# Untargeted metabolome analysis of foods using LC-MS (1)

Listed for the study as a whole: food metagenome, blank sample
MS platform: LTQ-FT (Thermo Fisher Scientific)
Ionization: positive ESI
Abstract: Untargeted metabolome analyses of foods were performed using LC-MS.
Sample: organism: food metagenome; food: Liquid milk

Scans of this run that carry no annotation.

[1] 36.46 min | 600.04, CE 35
{"mz": [327.169, 440.241, 491.566, 500.318, 533.959, 542.754, 569.271, 575.919, 590.600, 591.549],
 "h": [0.21, 0.20, 0.33, 0.31, 1.00, 0.31, 0.28, 0.22, 0.98, 0.33]}

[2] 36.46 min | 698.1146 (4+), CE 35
{"mz": [627.168, 661.155, 669.603, 671.394, 673.920, 675.928, 817.720, 850.432, 1983.319, 1999.674],
 "h": [0.05, 0.06, 0.22, 0.05, 1.00, 0.06, 0.14, 0.20, 0.13, 0.07]}

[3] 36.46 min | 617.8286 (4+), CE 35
{"mz": [576.948, 580.901, 609.501, 636.091, 685.502, 741.837, 742.663, 745.095, 780.999, 1984.490],
 "h": [0.37, 0.29, 1.00, 0.67, 0.24, 0.27, 0.35, 0.31, 0.77, 0.24]}

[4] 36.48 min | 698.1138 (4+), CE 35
{"mz": [669.545, 674.074, 676.236, 817.733, 850.444, 852.500, 1853.293, 1870.334, 1947.804, 1994.238],
 "h": [0.26, 1.00, 0.09, 0.13, 0.20, 0.08, 0.15, 0.22, 0.36, 0.14]}

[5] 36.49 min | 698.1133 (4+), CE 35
{"mz": [669.396, 670.008, 674.067, 817.721, 850.532, 851.304, 852.424, 1925.803, 1972.778, 1992.442],
 "h": [0.07, 0.12, 1.00, 0.10, 0.18, 0.06, 0.06, 0.05, 0.05, 0.27]}

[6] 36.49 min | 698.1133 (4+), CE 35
{"mz": [669.453, 673.961, 675.982, 677.230, 807.719, 817.790, 850.530],
 "h": [0.19, 1.00, 0.07, 0.04, 0.06, 0.11, 0.24]}

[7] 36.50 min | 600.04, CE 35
{"mz": [491.352, 500.287, 533.959, 542.987, 551.175, 569.310, 575.680, 579.967, 590.626, 591.685],
 "h": [0.33, 0.26, 1.00, 0.38, 0.22, 0.40, 0.21, 0.27, 0.96, 0.50]}

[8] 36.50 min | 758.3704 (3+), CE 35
{"mz": [720.034, 725.462, 726.136, 737.212, 748.206, 854.145, 909.761, 1947.174, 1984.238, 1990.651],
 "h": [0.15, 0.14, 1.00, 0.13, 0.21, 0.10, 0.11, 0.10, 0.13, 0.15]}

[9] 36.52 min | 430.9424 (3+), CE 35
{"mz": [393.479, 484.588, 512.029, 541.177, 580.708, 589.658],
 "h": [0.47, 0.04, 0.05, 0.30, 0.07, 1.00]}

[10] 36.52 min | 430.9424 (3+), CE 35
{"mz": [269.119, 393.555, 484.592, 512.022, 541.114, 571.545, 580.634, 589.452, 590.066],
 "h": [0.06, 0.76, 0.05, 0.09, 0.46, 0.07, 0.12, 0.83, 1.00]}

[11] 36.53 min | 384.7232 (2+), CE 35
{"mz": [116.014, 327.156, 376.253, 653.454],
 "h": [0.05, 0.09, 0.06, 1.00]}

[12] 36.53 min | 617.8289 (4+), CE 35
{"mz": [581.031, 609.332, 635.888, 636.596, 685.425, 727.172, 742.010, 781.115, 1986.803, 1991.018],
 "h": [0.58, 0.79, 0.61, 0.31, 0.30, 0.29, 0.40, 1.00, 0.36, 0.30]}

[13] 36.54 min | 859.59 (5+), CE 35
{"mz": [978.557, 1003.094, 1027.903, 1934.852, 1986.707],
 "h": [0.08, 1.00, 0.08, 0.05, 0.06]}

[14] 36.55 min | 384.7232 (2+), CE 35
{"mz": [116.004, 226.109, 327.169, 376.105, 525.406, 543.322, 653.401],
 "h": [0.05, 0.05, 0.13, 0.09, 0.05, 0.06, 1.00]}

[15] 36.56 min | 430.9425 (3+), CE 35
{"mz": [393.568, 512.077, 541.103, 580.498, 589.720, 590.571],
 "h": [0.43, 0.08, 0.33, 0.06, 1.00, 0.06]}

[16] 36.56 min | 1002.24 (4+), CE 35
{"mz": [931.053, 955.884, 1208.355, 1241.079],
 "h": [0.13, 0.04, 0.07, 1.00]}

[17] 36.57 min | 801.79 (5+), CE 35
{"mz": [931.005, 955.775, 1942.138],
 "h": [1.00, 0.10, 0.06]}

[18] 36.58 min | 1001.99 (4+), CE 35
{"mz": [930.919, 955.872, 1208.204, 1240.933, 1273.833, 1957.433, 1969.393, 1980.364, 1984.825],
 "h": [0.14, 0.05, 0.05, 1.00, 0.04, 0.05, 0.09, 0.09, 0.05]}

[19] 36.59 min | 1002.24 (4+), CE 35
{"mz": [931.094, 955.854, 1208.296, 1241.025],
 "h": [0.13, 0.04, 0.05, 1.00]}

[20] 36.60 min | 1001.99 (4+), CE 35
{"mz": [930.981, 955.764, 1208.238, 1235.103, 1240.876],
 "h": [0.13, 0.05, 0.09, 0.05, 1.00]}

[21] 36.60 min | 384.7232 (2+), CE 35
{"mz": [116.011, 226.186, 327.221, 376.381, 543.311, 653.436],
 "h": [0.06, 0.05, 0.10, 0.05, 0.07, 1.00]}

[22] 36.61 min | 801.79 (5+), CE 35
{"mz": [931.017, 955.715],
 "h": [1.00, 0.08]}

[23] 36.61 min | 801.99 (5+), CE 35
{"mz": [931.129, 955.853],
 "h": [1.00, 0.08]}

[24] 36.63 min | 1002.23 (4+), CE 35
{"mz": [931.107, 955.811, 1208.422, 1241.011],
 "h": [0.13, 0.05, 0.06, 1.00]}

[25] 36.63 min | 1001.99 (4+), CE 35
{"mz": [931.012, 955.712, 1208.297, 1234.957, 1240.870],
 "h": [0.13, 0.06, 0.09, 0.05, 1.00]}

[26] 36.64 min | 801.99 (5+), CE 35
{"mz": [931.062, 931.925, 955.795, 1926.193],
 "h": [1.00, 0.05, 0.08, 0.04]}

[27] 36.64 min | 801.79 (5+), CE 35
{"mz": [931.017, 955.779],
 "h": [1.00, 0.07]}

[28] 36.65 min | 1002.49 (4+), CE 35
{"mz": [931.160, 1208.453, 1241.181],
 "h": [0.11, 0.07, 1.00]}

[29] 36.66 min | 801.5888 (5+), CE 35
{"mz": [931.143, 955.796],
 "h": [1.00, 0.08]}

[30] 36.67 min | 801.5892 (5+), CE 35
{"mz": [931.223, 955.959],
 "h": [1.00, 0.11]}

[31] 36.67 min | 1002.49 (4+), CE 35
{"mz": [931.205, 955.857, 1208.417, 1240.447, 1241.169],
 "h": [0.16, 0.04, 0.09, 0.05, 1.00]}

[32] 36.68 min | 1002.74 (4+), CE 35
{"mz": [931.272, 1209.042, 1240.582, 1241.366],
 "h": [0.10, 0.05, 0.05, 1.00]}

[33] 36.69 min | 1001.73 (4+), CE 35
{"mz": [930.906, 1208.112, 1240.763, 1992.887],
 "h": [0.16, 0.08, 1.00, 0.17]}

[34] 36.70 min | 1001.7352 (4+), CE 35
{"mz": [931.212, 955.877, 1208.356, 1241.195, 1990.336],
 "h": [0.15, 0.08, 0.07, 1.00, 0.05]}

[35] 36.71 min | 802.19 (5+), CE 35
{"mz": [931.212, 955.928],
 "h": [1.00, 0.07]}

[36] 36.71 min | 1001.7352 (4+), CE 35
{"mz": [931.295, 1208.430, 1240.658, 1241.355, 1975.726],
 "h": [0.13, 0.05, 0.08, 1.00, 0.06]}

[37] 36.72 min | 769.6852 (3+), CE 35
{"mz": [598.466, 615.709, 684.333, 720.513, 721.168, 740.341, 758.563, 849.242, 855.723, 970.296],
 "h": [0.35, 0.25, 0.20, 0.74, 1.00, 0.22, 0.30, 0.46, 0.59, 0.25]}

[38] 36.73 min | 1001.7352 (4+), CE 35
{"mz": [930.885, 1208.180, 1234.923, 1240.704, 1978.439, 1990.688],
 "h": [0.12, 0.06, 0.06, 1.00, 0.13, 0.06]}

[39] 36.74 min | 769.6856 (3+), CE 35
{"mz": [598.377, 615.614, 720.759, 721.539, 740.354, 758.340, 849.239, 855.715, 970.700, 1996.402],
 "h": [0.27, 0.16, 1.00, 0.15, 0.20, 0.22, 0.31, 0.36, 0.15, 0.17]}

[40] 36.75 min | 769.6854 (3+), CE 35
{"mz": [598.357, 615.571, 720.475, 721.249, 740.361, 758.249, 849.390, 855.723, 970.375, 1937.538],
 "h": [0.49, 0.37, 1.00, 0.68, 0.23, 0.35, 0.60, 0.54, 0.26, 0.29]}

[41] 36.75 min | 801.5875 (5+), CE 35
{"mz": [931.228, 955.919, 1956.643],
 "h": [1.00, 0.07, 0.05]}

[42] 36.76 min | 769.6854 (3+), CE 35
{"mz": [598.418, 615.502, 684.152, 720.762, 721.642, 740.328, 849.302, 850.334, 855.673, 970.299],
 "h": [0.34, 0.31, 0.17, 1.00, 0.29, 0.20, 0.33, 0.18, 0.36, 0.22]}

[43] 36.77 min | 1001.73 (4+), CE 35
{"mz": [930.878, 1208.091, 1240.837, 1684.286, 1944.159, 1947.139, 1983.630, 1985.850, 1989.199, 1990.533],
 "h": [0.12, 0.09, 1.00, 0.11, 0.48, 0.06, 0.08, 0.05, 0.05, 0.09]}

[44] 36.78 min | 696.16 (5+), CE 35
{"mz": [579.703, 633.151, 638.120, 683.953, 724.467, 756.566, 797.285, 1835.159, 1957.524, 1983.274],
 "h": [0.12, 0.29, 0.26, 0.79, 1.00, 0.30, 0.86, 0.06, 0.14, 0.23]}

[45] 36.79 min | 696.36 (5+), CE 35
{"mz": [274.163, 547.410, 579.599, 633.270, 637.972, 684.038, 724.521, 756.761, 797.271],
 "h": [0.05, 0.04, 0.07, 0.15, 0.25, 0.56, 1.00, 0.24, 0.66]}

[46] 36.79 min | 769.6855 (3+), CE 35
{"mz": [598.495, 720.736, 721.552, 740.313, 758.653, 849.303, 855.472, 856.270, 1963.356, 1997.386],
 "h": [0.22, 1.00, 0.27, 0.19, 0.35, 0.26, 0.20, 0.29, 0.47, 0.72]}

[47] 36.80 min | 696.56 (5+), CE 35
{"mz": [274.172, 579.806, 633.331, 638.026, 684.065, 724.590, 756.789, 797.327, 1972.481, 1997.763],
 "h": [0.07, 0.07, 0.18, 0.27, 0.67, 1.00, 0.26, 0.81, 0.08, 0.05]}

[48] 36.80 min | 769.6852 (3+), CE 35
{"mz": [598.446, 615.641, 684.034, 720.795, 740.420, 758.417, 849.305, 855.694, 970.351, 1983.944],
 "h": [0.18, 0.20, 0.17, 1.00, 0.14, 0.14, 0.23, 0.32, 0.14, 0.13]}

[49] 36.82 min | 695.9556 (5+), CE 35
{"mz": [579.669, 633.232, 637.956, 684.086, 724.510, 756.821, 797.225, 1878.061, 1936.545, 1980.102],
 "h": [0.07, 0.18, 0.27, 0.50, 1.00, 0.21, 0.68, 0.14, 0.13, 0.10]}

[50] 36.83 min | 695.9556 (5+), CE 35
{"mz": [579.743, 633.178, 637.956, 683.959, 724.407, 756.671, 797.132, 1931.492, 1948.468, 1992.779],
 "h": [0.09, 0.15, 0.16, 0.62, 1.00, 0.33, 0.64, 0.06, 0.07, 0.10]}

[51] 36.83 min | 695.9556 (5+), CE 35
{"mz": [547.599, 579.638, 633.482, 638.117, 684.042, 724.624, 756.830, 797.374, 1965.207, 1999.343],
 "h": [0.08, 0.10, 0.21, 0.38, 0.75, 1.00, 0.30, 0.90, 0.08, 0.17]}

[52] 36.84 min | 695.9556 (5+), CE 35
{"mz": [274.069, 579.606, 633.228, 637.958, 683.873, 724.373, 756.592, 797.103, 1900.910, 1938.507],
 "h": [0.05, 0.12, 0.21, 0.25, 0.66, 1.00, 0.30, 0.77, 0.14, 0.06]}

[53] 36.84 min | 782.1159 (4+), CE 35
{"mz": [749.142, 753.470, 758.042, 760.286, 772.151, 899.131, 931.968, 1000.089, 1954.326, 1956.708],
 "h": [0.11, 0.35, 1.00, 0.09, 0.09, 0.12, 0.21, 0.10, 0.30, 0.12]}

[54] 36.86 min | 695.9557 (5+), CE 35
{"mz": [274.151, 579.746, 605.637, 633.152, 637.996, 683.943, 724.428, 756.698, 797.188, 1976.429],
 "h": [0.05, 0.09, 0.04, 0.20, 0.32, 0.64, 1.00, 0.29, 0.72, 0.10]}

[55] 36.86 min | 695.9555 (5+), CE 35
{"mz": [274.143, 579.728, 633.248, 638.037, 684.025, 724.513, 756.777, 797.229, 1972.928, 1978.232],
 "h": [0.06, 0.06, 0.18, 0.25, 0.60, 1.00, 0.29, 0.77, 0.11, 0.08]}

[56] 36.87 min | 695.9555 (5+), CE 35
{"mz": [274.116, 292.073, 547.560, 579.778, 633.254, 638.093, 684.069, 724.545, 756.758, 797.300],
 "h": [0.06, 0.04, 0.04, 0.08, 0.22, 0.23, 0.68, 1.00, 0.26, 0.77]}

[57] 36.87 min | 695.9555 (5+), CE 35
{"mz": [274.050, 579.618, 633.150, 637.941, 683.863, 724.327, 756.561, 797.124, 1934.586, 1955.907],
 "h": [0.06, 0.06, 0.16, 0.23, 0.64, 1.00, 0.25, 0.71, 0.07, 0.04]}

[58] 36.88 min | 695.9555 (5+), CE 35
{"mz": [274.157, 579.649, 633.271, 638.101, 684.111, 724.627, 756.752, 797.339],
 "h": [0.06, 0.08, 0.21, 0.31, 0.78, 1.00, 0.30, 0.77]}

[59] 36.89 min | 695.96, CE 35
{"mz": [274.113, 292.066, 547.430, 579.710, 633.102, 637.949, 638.763, 683.874],
 "h": [0.11, 0.06, 0.07, 0.11, 0.33, 0.39, 0.05, 1.00]}

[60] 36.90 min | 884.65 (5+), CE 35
{"mz": [633.155, 817.324, 1051.952, 1052.621, 1996.452],
 "h": [0.24, 0.07, 0.09, 0.19, 1.00]}
